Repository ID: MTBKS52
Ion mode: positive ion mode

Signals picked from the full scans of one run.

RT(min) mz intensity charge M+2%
13.81 101.008 1.4e1 - -
13.81 274.855 1.1e1 - -
13.82 145.956 2.8e1 - -
13.83 158.962 2.3e1 - -
13.83 156.988 1.4e1 - -
13.84 186.974 4.4e1 - -
13.84 145.952 2.1e1 - -
13.86 241.881 3.3e1 - -
13.86 429.319 1.8e1 - -
13.86 142.992 1.7e1 - -
13.87 186.979 3.9e1 - -
13.87 284.913 2.6e1 - -
13.88 112.960 1.0e1 - -
13.88 101.069 2.0e1 - -
13.88 282.914 1.3e1 - -
13.88 364.340 9.1e0 - -
13.92 113.963 3.1e1 - -
13.92 165.987 2.8e1 - -
13.92 286.905 1.4e1 - -
13.92 110.516 9.1e0 - -
13.92 102.094 9.0e0 - -
13.93 101.504 1.3e1 - -
13.94 110.017 3.9e1 - -
13.94 145.957 2.4e1 - -
13.94 101.012 1.0e1 - -
13.95 256.908 1.7e1 - -
13.95 751.507 1.0e1 - -
13.97 186.974 4.5e1 - -
13.97 244.882 1.4e1 - -
13.98 154.967 2.3e1 - -
13.98 125.967 1.6e1 - -
13.99 702.539 1.0e1 - -
13.99 161.975 9.1e0 - -
14.03 165.985 2.8e1 - -
14.03 538.533 9.1e0 - -
14.04 790.588 1.9e1 - -
14.04 117.962 1.9e1 - -
14.05 145.956 2.5e1 - -
14.05 142.989 2.4e1 - -
14.05 182.191 1.1e1 - -
